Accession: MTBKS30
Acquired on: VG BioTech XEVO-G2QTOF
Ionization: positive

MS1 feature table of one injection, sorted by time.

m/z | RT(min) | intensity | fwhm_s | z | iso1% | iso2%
682.313 | 4.80 | 2.0e2 | 2 | - | - | -
570.242 | 4.80 | 1.9e2 | 4 | - | - | -
611.301 | 4.80 | 1.7e2 | 2 | - | - | -
407.252 | 4.80 | 1.4e2 | 2 | - | - | -
123.076 | 4.80 | 1.3e2 | 1 | - | - | -
151.074 | 4.81 | 3.0e2 | 3 | - | - | -
487.263 | 4.81 | 1.5e2 | 3 | - | - | -
454.261 | 4.81 | 2.6e2 | 2 | - | - | -
648.212 | 4.81 | 1.5e2 | 1 | - | - | -
187.058 | 4.81 | 1.3e2 | 2 | - | - | -
624.292 | 4.82 | 1.9e2 | 2 | - | - | -
141.091 | 4.82 | 1.9e2 | 4 | - | - | -
423.287 | 4.82 | 3.2e2 | 1 | - | - | -
89.508 | 4.82 | 1.2e2 | 1 | - | - | -
721.344 | 4.82 | 3.4e2 | 3 | - | - | -
405.285 | 4.82 | 1.8e2 | 2 | - | - | -
171.146 | 4.82 | 1.7e2 | 2 | - | - | -
435.249 | 4.82 | 1.5e2 | 1 | - | - | -
155.104 | 4.82 | 1.3e2 | 2 | - | - | -
722.335 | 4.82 | 1.2e2 | 2 | - | - | -
113.016 | 4.83 | 1.8e2 | 2 | - | - | -
834.273 | 4.83 | 1.5e2 | 2 | - | - | -
130.963 | 4.84 | 2.9e2 | 3 | - | - | -
606.269 | 4.84 | 2.6e2 | 2 | - | - | -
345.243 | 4.84 | 2.0e2 | 2 | - | - | -
128.949 | 4.84 | 3.1e2 | 3 | - | - | -
610.309 | 4.84 | 2.1e2 | 5 | - | - | -
171.992 | 4.84 | 1.5e2 | 3 | - | - | -
159.965 | 4.84 | 1.2e2 | 3 | - | - | -
102.012 | 4.84 | 1.9e2 | 5 | - | - | -
423.277 | 4.84 | 1.7e2 | 2 | - | - | -
199.986 | 4.84 | 1.5e2 | 3 | - | - | -
143.107 | 4.84 | 1.4e2 | 1 | - | - | -
721.332 | 4.84 | 2.8e2 | 2 | 1 | 40 | -
163.040 | 4.84 | 2.1e2 | 1 | - | - | -
154.992 | 4.84 | 1.9e2 | 1 | - | - | -
153.125 | 4.84 | 1.7e2 | 2 | - | - | -
139.987 | 4.84 | 1.4e2 | 4 | - | - | -
145.051 | 4.84 | 1.2e2 | 3 | - | - | -
229.138 | 4.84 | 1.2e2 | 1 | - | - | -
130.966 | 4.85 | 3.0e2 | 4 | - | - | -
169.976 | 4.85 | 2.6e2 | 5 | - | - | -
624.280 | 4.85 | 2.4e2 | 2 | - | - | -
327.229 | 4.85 | 2.2e2 | 3 | - | - | -
345.239 | 4.85 | 1.7e2 | 2 | - | - | -
441.293 | 4.85 | 3.6e2 | 2 | - | - | -
569.241 | 4.85 | 2.8e2 | 3 | - | - | -
551.236 | 4.85 | 2.2e2 | 1 | - | - | -
439.194 | 4.85 | 1.4e2 | 2 | - | - | -
112.017 | 4.85 | 4.1e2 | 2 | - | - | -
191.142 | 4.85 | 2.8e2 | 2 | - | - | -
567.234 | 4.85 | 1.6e2 | 2 | - | - | -
594.297 | 4.85 | 1.4e2 | 2 | - | - | -
188.955 | 4.85 | 1.4e2 | 3 | - | - | -
603.354 | 4.86 | 2.0e2 | 1 | - | - | -
182.987 | 4.87 | 1.6e2 | 2 | - | - | -
537.245 | 4.87 | 1.3e2 | 3 | - | - | -
184.988 | 4.87 | 2.0e2 | 2 | - | - | -
498.189 | 4.88 | 1.9e2 | 2 | - | - | -
610.300 | 4.88 | 1.5e2 | 1 | - | - | -
603.366 | 4.88 | 1.3e2 | 4 | - | - | -
593.291 | 4.88 | 2.8e2 | 3 | - | - | -
158.008 | 4.88 | 1.7e2 | 3 | - | - | -
213.146 | 4.89 | 3.7e2 | 3 | - | - | -
175.146 | 4.89 | 3.2e2 | 3 | - | - | -
135.117 | 4.89 | 3.0e2 | 3 | - | - | -
209.152 | 4.89 | 1.3e2 | 5 | - | - | -
119.085 | 4.90 | 2.3e2 | 3 | - | - | -
128.948 | 4.90 | 2.2e2 | 3 | - | - | -
213.151 | 4.90 | 2.2e2 | 4 | - | - | -
794.344 | 4.90 | 1.3e2 | 5 | - | - | -
723.355 | 4.90 | 1.2e2 | 3 | - | - | -
794.359 | 4.91 | 3.9e2 | 4 | - | - | -
812.355 | 4.91 | 1.9e2 | 3 | - | - | -
173.155 | 4.91 | 1.4e2 | 3 | - | - | -
186.957 | 4.93 | 2.9e2 | 3 | - | - | -
505.210 | 4.93 | 2.2e2 | 5 | - | - | -
583.228 | 4.93 | 2.0e2 | 4 | - | - | -
211.133 | 4.93 | 1.8e2 | 5 | - | - | -
169.120 | 4.93 | 1.8e2 | 5 | - | - | -
796.393 | 4.93 | 1.4e2 | 3 | - | - | -
205.073 | 4.93 | 1.3e2 | 3 | - | - | -
111.521 | 4.93 | 1.2e2 | 3 | - | - | -
565.212 | 4.93 | 3.2e2 | 1 | - | - | -
153.127 | 4.93 | 1.7e2 | 11 | - | - | -
434.360 | 4.93 | 1.5e2 | 4 | - | - | -
792.321 | 4.93 | 1.5e2 | 3 | 1 | 74 | -
484.288 | 4.93 | 1.4e2 | 3 | - | - | -
549.220 | 4.93 | 1.4e2 | 5 | - | - | -
425.300 | 4.94 | 1.8e2 | 6 | - | - | -
299.242 | 4.94 | 1.8e2 | 1 | - | - | -
407.291 | 4.94 | 1.8e2 | 3 | - | - | -
505.203 | 4.94 | 1.6e2 | 5 | - | - | -
460.219 | 4.94 | 1.6e2 | 2 | - | - | -
143.041 | 4.94 | 1.3e2 | 3 | - | - | -
147.931 | 4.94 | 1.3e2 | 9 | - | - | -
469.265 | 4.94 | 1.2e2 | 3 | - | - | -
163.038 | 4.94 | 3.2e2 | 5 | - | - | -
423.278 | 4.94 | 3.2e2 | 4 | - | - | -
549.208 | 4.94 | 2.4e2 | 1 | - | - | -
459.318 | 4.94 | 1.9e2 | 3 | - | - | -
195.139 | 4.94 | 1.6e2 | 5 | - | - | -
182.983 | 4.94 | 1.5e2 | 4 | - | - | -
567.224 | 4.95 | 2.0e2 | 1 | - | - | -
309.212 | 4.95 | 1.8e2 | 4 | - | - | -
155.107 | 4.95 | 1.5e2 | 4 | - | - | -
365.166 | 4.96 | 1.2e2 | 6 | - | - | -
308.089 | 4.97 | 2.3e2 | 4 | - | - | -
453.262 | 4.97 | 1.8e2 | 10 | - | - | -
153.091 | 4.97 | 1.2e2 | 5 | - | - | -
125.094 | 4.98 | 2.1e2 | 5 | - | - | -
356.667 | 4.98 | 1.5e2 | 5 | - | - | -
794.368 | 4.99 | 3.5e2 | 5 | - | - | -
796.362 | 4.99 | 2.9e2 | 5 | - | - | -
127.037 | 4.99 | 2.7e2 | 4 | - | - | -
813.376 | 4.99 | 2.6e2 | 3 | - | - | -
625.248 | 4.99 | 2.5e2 | 5 | - | - | -
459.287 | 4.99 | 1.8e2 | 3 | - | - | -
190.959 | 4.99 | 1.3e2 | 7 | - | - | -
365.138 | 5.01 | 3.8e2 | 6 | - | - | -
187.060 | 5.01 | 3.1e2 | 4 | - | - | -
442.316 | 5.01 | 2.6e2 | 5 | - | - | -
123.080 | 5.01 | 2.0e2 | 5 | - | - | -
406.275 | 5.01 | 1.2e2 | 4 | - | - | -
205.070 | 5.02 | 4.0e2 | 4 | - | - | -
350.149 | 5.02 | 3.1e2 | 3 | - | - | -
735.308 | 5.02 | 2.7e2 | 2 | - | - | -
826.432 | 5.02 | 1.8e2 | 4 | - | - | -
553.253 | 5.03 | 2.0e2 | 4 | - | - | -
224.162 | 5.03 | 1.8e2 | 5 | - | - | -
583.233 | 5.03 | 1.8e2 | 7 | - | - | -
111.523 | 5.04 | 2.0e2 | 4 | - | - | -
567.213 | 5.04 | 1.6e2 | 5 | - | - | -
457.299 | 5.04 | 1.4e2 | 4 | - | - | -
509.180 | 5.04 | 1.6e2 | 8 | - | - | -
647.292 | 5.04 | 1.5e2 | 4 | - | - | -
665.313 | 5.05 | 2.5e2 | 3 | - | - | -
624.259 | 5.05 | 2.2e2 | 3 | - | - | -
647.316 | 5.05 | 1.9e2 | 3 | - | - | -
609.289 | 5.05 | 1.8e2 | 5 | - | - | -
776.337 | 5.05 | 1.8e2 | 5 | - | - | -
795.340 | 5.08 | 2.7e2 | 5 | 1 | 50 | -
435.254 | 5.08 | 2.6e2 | 4 | - | - | -
169.981 | 5.08 | 2.3e2 | 4 | - | - | -
407.259 | 5.09 | 1.8e2 | 3 | - | - | -
796.354 | 5.09 | 2.6e2 | 2 | - | - | -
224.165 | 5.09 | 1.9e2 | 2 | - | - | -
737.328 | 5.09 | 2.2e2 | 3 | - | - | -
535.217 | 5.10 | 2.2e2 | 2 | - | - | -
552.234 | 5.11 | 1.8e2 | 2 | - | - | -
154.991 | 5.11 | 1.7e2 | 2 | - | - | -
199.988 | 5.11 | 1.3e2 | 1 | - | - | -
740.355 | 5.11 | 2.0e2 | 1 | - | - | -
509.183 | 5.11 | 1.4e2 | 1 | - | - | -
149.932 | 5.11 | 1.4e2 | 2 | - | - | -
163.038 | 5.11 | 1.4e2 | 1 | - | - | -
165.982 | 5.11 | 1.2e2 | 1 | - | - | -
567.225 | 5.11 | 3.2e2 | 3 | - | - | -
811.353 | 5.12 | 1.7e2 | 2 | - | - | -
469.266 | 5.12 | 1.2e2 | 2 | - | - | -
130.966 | 5.12 | 3.1e2 | 3 | - | - | -
184.981 | 5.12 | 1.2e2 | 1 | - | - | -
632.213 | 5.12 | 1.3e2 | 1 | - | - | -
130.010 | 5.13 | 2.9e2 | 2 | - | - | -
574.283 | 5.13 | 1.8e2 | 1 | - | - | -
549.223 | 5.13 | 1.7e2 | 1 | - | - | -
111.522 | 5.13 | 1.5e2 | 1 | - | - | -
381.131 | 5.13 | 1.6e2 | 1 | - | - | -
171.148 | 5.13 | 1.2e2 | 6 | - | - | -
441.300 | 5.13 | 2.4e2 | 2 | - | - | -
90.505 | 5.13 | 1.4e2 | 2 | - | - | -
113.016 | 5.13 | 1.3e2 | 2 | - | - | -
184.984 | 5.14 | 2.7e2 | 3 | - | - | -
794.347 | 5.14 | 1.6e2 | 2 | - | - | -
155.109 | 5.14 | 1.5e2 | 3 | - | - | -
143.036 | 5.14 | 1.9e2 | 3 | - | - | -
459.316 | 5.14 | 1.8e2 | 2 | - | - | -
156.990 | 5.14 | 1.5e2 | 2 | - | - | -
112.518 | 5.14 | 1.2e2 | 1 | - | - | -
237.130 | 5.14 | 3.0e2 | 3 | - | - | -
737.345 | 5.14 | 2.2e2 | 1 | - | - | -
812.361 | 5.14 | 1.8e2 | 1 | 1 | 74 | -
677.298 | 5.14 | 1.6e2 | 2 | - | - | -
153.129 | 5.14 | 1.6e2 | 2 | - | - | -
159.967 | 5.14 | 1.3e2 | 1 | - | - | -
147.930 | 5.15 | 1.6e2 | 3 | - | - | -
677.286 | 5.15 | 1.7e2 | 2 | - | - | -
719.338 | 5.15 | 1.5e2 | 1 | - | - | -
812.391 | 5.15 | 1.3e2 | 2 | - | - | -
237.134 | 5.15 | 1.9e2 | 1 | - | - | -
255.161 | 5.15 | 1.6e2 | 1 | - | - | -
109.100 | 5.15 | 1.2e2 | 5 | - | - | -
163.037 | 5.15 | 1.4e2 | 1 | - | - | -
128.950 | 5.16 | 2.9e2 | 7 | - | - | -
457.297 | 5.16 | 2.2e2 | 1 | - | - | -
182.985 | 5.16 | 1.7e2 | 2 | - | - | -
576.292 | 5.16 | 1.4e2 | 4 | - | - | -
255.214 | 5.16 | 1.4e2 | 2 | - | - | -
423.294 | 5.16 | 1.3e2 | 2 | - | - | -
225.146 | 5.16 | 1.8e2 | 4 | - | - | -
